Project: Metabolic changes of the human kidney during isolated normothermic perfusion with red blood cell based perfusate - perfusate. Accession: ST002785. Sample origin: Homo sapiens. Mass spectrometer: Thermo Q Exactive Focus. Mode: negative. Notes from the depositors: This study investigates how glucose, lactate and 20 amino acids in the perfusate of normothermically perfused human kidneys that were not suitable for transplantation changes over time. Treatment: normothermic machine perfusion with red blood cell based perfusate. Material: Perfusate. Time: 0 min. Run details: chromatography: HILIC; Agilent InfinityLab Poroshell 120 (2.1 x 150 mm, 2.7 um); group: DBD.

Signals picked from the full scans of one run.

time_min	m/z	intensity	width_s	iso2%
10.45	123.988	7.1e4	137	-
10.45	308.060	5.1e4	64	-
10.46	151.026	1.6e5	125	-
10.46	119.053	4.4e4	14	-
10.46	248.989	3.2e4	35	-
10.47	130.062	3.5e4	2	-
10.48	157.050	1.3e5	108	-
10.48	200.053	4.0e4	12	-
10.50	368.081	1.6e5	120	-
10.50	158.046	1.2e5	3	-
10.50	304.052	5.0e4	13	-
10.50	186.077	8.3e4	52	-
10.50	173.093	3.9e4	21	-
10.52	135.030	2.6e5	17	-
10.52	143.071	8.0e4	167	-
10.52	196.902	4.5e4	40	-
10.52	122.033	4.4e4	11	-
10.54	231.087	4.7e4	24	-
10.54	215.039	3.5e4	7	-
10.55	128.035	2.1e5	2	-
10.55	195.905	1.6e5	50	-
10.56	130.062	2.1e5	11	-
10.56	100.985	4.3e4	30	-
10.57	370.060	8.2e4	55	-
10.58	555.153	7.4e4	42	-
10.58	417.148	4.0e4	10	-
10.60	173.045	6.7e4	26	-
10.60	122.032	4.7e4	9	-
10.63	125.900	3.6e4	9	-
10.65	217.108	2.6e5	20	-
10.65	284.919	6.9e4	38	-
10.65	142.979	6.2e4	31	-
10.66	98.972	7.5e4	32	-
10.67	235.953	1.4e5	30	-
10.67	119.000	4.9e4	21	-
10.67	221.047	4.8e4	10	-
10.67	233.103	4.0e4	15	-
10.67	280.028	7.8e4	6	-
10.67	615.174	4.6e4	39	-
10.67	202.945	3.5e4	33	-
10.68	203.056	1.2e5	10	-
10.68	404.104	6.7e4	18	-
10.68	482.136	5.9e4	15	-
10.68	377.001	5.2e4	6	-
10.68	189.076	5.0e4	34	-
10.68	157.014	3.0e4	16	-
10.69	165.040	2.4e5	19	-
10.69	395.012	1.7e5	7	-
10.69	143.035	7.1e4	19	-
10.69	189.040	6.2e4	21	-
10.69	263.113	6.2e4	13	-
10.69	394.016	5.1e4	6	-
10.69	152.986	4.3e4	14	-
10.69	237.949	4.2e4	19	-
10.69	249.986	3.8e4	36	-
10.69	277.054	3.8e4	14	-
10.69	158.993	3.2e4	22	-
10.70	298.028	1.3e5	7	-
10.70	292.114	3.8e4	6	-
10.70	388.041	8.1e4	6	-
10.71	147.946	3.2e4	11	-
10.71	203.092	3.2e4	15	-
10.71	385.114	3.1e4	5	-
10.72	161.913	8.6e4	6	-
10.72	241.053	6.2e4	12	-
10.72	217.071	3.3e4	17	-
10.72	175.024	1.3e5	10	-
10.72	159.030	6.0e4	16	-
10.73	249.098	3.4e4	15	-
10.73	247.039	3.3e4	5	-
10.73	400.098	2.6e5	7	-
10.73	381.052	6.6e4	7	-
10.73	341.109	5.1e4	17	-
10.74	205.035	1.3e5	11	-
10.74	319.030	1.1e5	11	-
10.74	258.046	3.4e4	6	-
10.75	122.032	3.6e4	2	-
10.75	161.009	6.4e4	8	-
10.76	74.025	2.4e5	12	-
10.76	401.099	7.2e4	7	-
10.76	96.986	3.6e4	6	-
10.76	214.965	1.3e5	7	-
10.76	207.014	4.4e4	8	-
10.76	233.023	3.4e4	13	-
10.77	118.999	4.7e4	4	-
10.77	931.266	3.2e4	9	-
10.78	223.043	1.7e5	10	-
10.78	182.996	1.0e5	18	-
10.78	461.076	8.8e4	10	-
10.78	168.980	7.6e4	25	-
10.78	335.074	7.1e4	7	-
10.78	292.982	3.7e4	8	-
10.78	368.959	5.7e4	6	-
10.78	370.957	5.7e4	7	-
10.78	125.900	3.5e4	4	-
10.78	361.077	3.1e4	5	-
10.79	666.169	3.2e4	8	-
10.79	138.970	1.3e5	10	-
10.79	119.069	5.0e4	5	-
10.79	420.099	4.8e4	8	-
10.79	222.046	4.2e4	9	-
10.79	125.900	3.3e4	9	-
10.80	554.165	1.5e5	8	-
10.81	85.029	2.1e5	3	-
10.81	243.049	8.1e4	13	-
10.81	123.021	2.5e5	47	-
10.81	737.193	9.6e4	10	-
10.81	453.101	9.2e4	11	-
10.81	238.941	9.2e4	12	-
10.81	385.095	7.6e4	21	-
10.81	497.127	4.6e4	9	-
10.81	140.986	4.0e4	3	-
10.82	349.004	2.8e5	3	-
10.82	194.915	1.8e5	18	-
10.82	127.051	8.3e4	12	-
10.82	543.104	3.2e4	16	-
10.83	455.081	3.9e4	7	-
10.84	356.927	5.7e4	8	-
10.84	308.995	4.4e4	7	-
10.84	125.900	4.0e4	5	-
10.85	645.190	1.4e5	14	-
10.85	357.288	6.4e4	5	-
10.85	531.011	6.2e4	9	-
10.85	355.088	4.8e4	17	-
10.85	105.038	3.4e4	11	-
10.85	131.046	2.7e5	14	-
10.85	139.016	1.9e5	21	-
10.85	458.030	1.8e5	15	-
10.85	75.008	6.0e4	12	-
10.85	96.986	3.8e4	8	-
10.87	379.085	1.5e5	18	-
10.87	725.202	6.5e4	7	-
10.87	118.999	4.8e4	10	-
10.88	216.853	1.1e5	2	-
10.88	533.067	6.3e4	14	-
10.88	455.035	4.9e4	10	-
10.88	472.051	3.7e4	11	-
10.88	391.121	3.5e4	9	-
10.88	220.119	1.0e5	11	-
10.88	75.006	3.8e4	14	-
10.89	101.024	1.5e5	5	-
10.89	401.129	8.4e4	17	-
10.89	459.032	4.6e4	17	-
10.89	75.009	4.0e4	23	-
10.89	112.937	2.3e5	13	-
10.89	471.048	2.2e5	11	-
10.89	357.994	5.7e4	9	-
10.89	140.986	5.0e4	8	-
10.89	96.960	5.0e4	2	-
10.89	711.105	4.7e4	6	-
10.90	405.101	2.2e5	14	-
10.90	533.009	5.7e4	30	-
10.90	993.187	3.8e4	12	-
10.91	88.040	2.2e5	13	-
10.91	105.019	1.5e5	4	-
10.91	722.201	1.3e5	12	-
10.92	369.982	1.6e5	11	-
10.92	158.009	3.6e4	15	-
10.92	96.960	2.6e5	2	-
10.93	173.081	1.9e5	16	-
10.93	173.998	3.9e4	2	-
10.94	182.068	3.3e4	20	-
10.96	707.109	2.2e5	10	12
10.96	371.119	3.4e4	15	-
10.96	635.085	1.3e5	11	-
10.96	697.007	1.2e5	9	25
10.96	174.497	1.2e5	9	-
10.96	317.039	7.4e4	10	-
10.96	357.283	6.6e4	5	-
10.97	132.030	1.8e5	12	-
10.97	174.994	1.3e5	10	-
10.97	175.994	4.7e4	7	-
10.97	122.032	3.4e4	9	-
10.98	159.077	1.5e5	17	-
10.98	160.025	5.6e4	24	-
10.98	368.984	1.3e5	13	-
10.99	696.009	1.1e5	9	-
10.99	634.087	1.1e5	11	-
10.99	196.885	7.3e4	5	-
10.99	695.010	5.7e4	8	-
10.99	406.104	3.8e4	14	-
10.99	173.499	2.2e5	10	-
10.99	194.927	1.1e5	3	-
10.99	344.005	9.4e4	9	-
10.99	187.061	4.1e4	18	-
10.99	637.084	3.2e4	6	-
11.00	156.087	1.4e5	11	-
11.00	128.035	2.8e5	28	-
11.00	370.979	5.3e4	11	-
11.00	159.095	5.3e4	11	-
11.00	138.074	4.0e4	9	-
11.00	239.094	3.1e4	7	-
11.01	174.040	2.0e5	12	-
11.01	353.995	1.3e5	10	-
11.01	218.066	5.0e4	12	-
11.01	302.005	3.7e4	11	-
11.02	133.014	2.9e5	11	-
11.02	433.131	5.1e4	8	-
11.02	272.866	3.1e4	5	-
11.02	148.991	5.1e4	10	-
11.02	505.100	3.9e4	8	-
11.03	216.853	1.5e5	2	-
11.03	155.078	1.4e5	10	-
11.03	139.080	8.4e4	12	-
11.03	405.027	3.5e4	8	-
11.03	217.853	3.3e4	2	-
11.03	444.176	6.5e4	11	-
11.03	155.081	3.3e4	11	-
11.04	445.968	6.9e4	8	-
11.04	112.098	6.9e4	8	-
11.04	317.539	3.6e4	10	-
11.05	122.032	4.1e4	2	-
11.05	202.072	3.8e4	13	-
11.05	357.277	3.2e4	7	-
11.05	188.056	1.3e5	12	-
11.05	678.037	1.2e5	5	-
11.05	487.128	8.4e4	8	-
11.05	316.540	7.0e4	10	-
11.05	649.192	5.8e4	13	-
11.05	476.083	5.6e4	8	-
11.05	173.998	4.1e4	1	-
11.05	190.035	3.7e4	9	-
11.06	105.019	1.6e5	39	-
11.06	119.000	5.4e4	21	-
11.06	446.965	5.0e4	7	-
11.06	677.038	1.2e5	6	-
11.06	290.949	4.8e4	2	-
11.06	393.010	4.0e4	6	-
11.06	96.986	3.2e4	4	-
11.07	338.016	8.6e4	4	-
11.07	160.935	6.8e4	10	-
11.07	393.661	5.9e4	9	-
11.07	122.032	4.6e4	5	-
11.07	78.959	3.1e4	7	-
11.07	444.970	1.2e5	7	-
11.07	671.162	8.8e4	6	-
11.07	288.082	4.3e4	44	-
11.07	385.047	4.1e4	9	-
11.07	663.058	3.4e4	6	-
11.07	412.021	3.2e4	5	-
11.07	662.060	3.2e4	4	-
11.08	600.137	7.9e4	7	-
11.08	335.034	7.0e4	7	-
11.08	299.565	6.2e4	7	-
11.08	119.069	5.0e4	2	-
11.08	661.061	4.3e4	5	-
11.09	201.025	1.9e5	10	-
11.09	174.937	1.5e5	12	-
11.09	339.014	3.3e4	4	-
11.09	118.926	3.1e4	7	-
11.09	115.040	2.1e5	40	-
11.09	92.034	1.8e5	141	-
11.09	101.024	1.4e5	40	-
11.09	411.019	1.1e5	6	-
11.09	178.963	3.3e4	15	-
11.10	467.992	4.7e4	17	-
11.10	672.164	4.1e4	7	-
11.10	282.962	3.8e4	11	-
11.10	368.958	3.8e4	10	-
11.11	140.986	5.3e4	15	-
11.11	157.523	4.1e4	8	-
11.11	98.956	1.8e5	11	-
11.11	147.030	1.6e5	14	-
11.11	159.939	9.3e4	25	-
11.11	290.951	5.9e4	3	-
11.11	119.000	5.3e4	3	-
11.11	393.012	4.9e4	11	-
11.12	687.139	2.7e5	14	-
11.12	428.001	5.5e4	9	-
11.12	328.872	5.5e4	3	-
11.12	163.955	3.4e4	9	-
11.12	369.060	3.4e4	9	-
11.12	118.926	3.1e4	5	-
11.13	343.066	1.2e5	13	-
11.13	321.040	1.2e5	8	-
11.13	165.009	1.1e5	13	-
11.13	643.088	1.1e5	8	24
11.13	96.986	3.5e4	2	-
11.13	356.925	3.1e4	4	-
11.13	159.066	9.8e4	21	-
11.13	157.025	7.2e4	7	-
11.13	337.019	7.0e4	14	-
11.13	165.515	4.4e4	6	-
11.13	525.088	3.4e4	13	-
11.14	216.070	9.4e4	10	-
11.14	332.038	5.6e4	11	-
11.14	97.959	3.6e4	12	-
11.14	486.060	3.1e4	7	-
11.14	331.025	1.9e5	14	-
11.14	205.071	7.2e4	52	-
11.14	583.173	5.3e4	12	-
11.14	166.509	4.9e4	7	-
11.14	343.568	3.4e4	9	-
11.15	494.048	8.2e4	8	-
11.15	646.256	4.6e4	11	-
11.15	487.061	3.9e4	19	-
11.15	329.192	5.6e4	6	-
11.15	119.070	5.4e4	12	-
11.15	164.067	3.9e4	8	-
11.15	75.008	3.1e4	5	-
11.16	88.040	1.2e5	3	-
11.17	161.045	2.1e5	18	-
11.17	88.012	3.8e4	36	-
11.17	328.868	6.0e4	3	-
11.18	244.001	3.8e4	10	-
11.19	421.041	2.4e5	14	-
11.19	423.038	7.4e4	15	-
11.19	425.016	7.0e4	11	-
11.19	294.091	6.6e4	13	-
11.19	311.019	6.1e4	8	-
11.19	122.032	4.4e4	5	-
11.19	340.020	4.1e4	9	-
11.19	617.117	1.2e5	12	-
11.19	299.024	6.7e4	22	-
11.19	114.934	5.2e4	22	-
11.20	660.069	6.6e4	9	-
11.21	164.510	9.7e4	14	-
11.21	472.573	7.9e4	10	-
11.21	92.974	5.6e4	14	-
11.21	203.103	4.1e4	11	-
11.21	168.006	4.1e4	3	-
11.21	187.072	4.0e4	21	-
11.21	358.143	3.4e4	4	-
11.21	494.550	3.4e4	6	-
11.21	393.006	3.2e4	2	-
11.21	247.093	1.3e5	15	-
11.22	659.066	2.8e5	10	-
11.22	721.065	8.0e4	10	-
11.22	136.991	5.3e4	36	-
11.22	146.054	4.1e4	8	-
11.22	366.985	3.6e4	13	-
11.22	411.033	3.2e4	13	-
11.23	504.993	5.8e4	10	-
11.23	332.027	5.7e4	9	-
11.23	212.005	4.0e4	11	-
11.23	393.043	3.8e4	12	-
11.23	377.024	3.6e4	7	-
11.24	307.554	2.8e5	13	-
11.24	130.948	1.3e5	17	-
11.24	618.112	6.4e4	9	-
11.24	386.039	6.2e4	10	-
11.24	290.951	5.5e4	6	-
11.24	159.114	5.1e4	15	-
11.24	124.040	4.5e4	134	-
11.24	140.986	3.5e4	2	-
11.24	217.003	1.8e5	16	-
11.24	131.035	1.8e5	13	-
11.24	273.073	9.5e4	15	-
11.24	174.992	3.5e4	11	-
11.25	169.975	4.3e4	12	-
11.26	122.032	4.0e4	1	-
11.27	88.040	1.0e5	5	-
11.27	580.162	4.0e4	6	-
11.27	96.986	3.5e4	7	-
11.28	416.597	1.3e5	11	-
11.28	119.000	5.4e4	8	-
11.28	175.035	4.5e4	12	-
11.29	833.194	5.8e4	9	-
11.29	388.999	1.1e5	10	-
11.29	422.045	3.2e4	14	-
11.30	348.103	1.4e5	71	-
11.30	78.959	4.0e4	6	-
11.31	228.876	8.7e4	22	-
11.31	125.900	3.2e4	4	-
11.31	370.956	3.1e4	9	-
11.31	140.917	1.9e5	13	-
11.31	88.040	8.6e4	20	-
11.31	96.986	3.2e4	3	-
11.32	168.050	9.8e4	77	-
11.32	135.894	3.2e4	30	-
11.32	171.006	2.2e5	13	-
11.32	229.012	9.0e4	14	-
11.32	100.985	5.4e4	24	-
11.32	119.001	4.8e4	5	-
11.32	96.977	4.1e4	12	-
11.33	163.024	2.1e5	32	-
11.33	668.178	3.3e4	5	-
11.34	122.907	1.1e5	16	-
11.34	126.056	5.2e4	13	-
11.34	187.024	4.0e4	18	-
11.34	125.900	3.3e4	6	-
11.34	142.979	3.7e4	20	-
11.34	515.118	3.2e4	15	-
11.35	138.019	4.7e4	167	-
11.35	140.986	4.0e4	4	-
11.35	461.980	1.9e5	10	82
11.35	1007.320	5.7e4	6	-
11.35	119.069	5.2e4	7	-
11.35	525.143	4.7e4	6	-
11.35	420.027	4.2e4	9	-
11.35	226.072	3.4e4	11	-
11.35	122.032	3.1e4	3	-
11.36	287.081	2.7e5	60	-
11.36	555.153	6.5e4	27	-
11.36	386.003	3.2e4	9	-
11.36	161.913	3.0e4	13	-
11.37	156.001	2.6e5	199	-
11.37	699.217	3.7e4	8	-
11.37	861.266	1.7e5	9	-
11.37	790.243	1.6e5	10	-
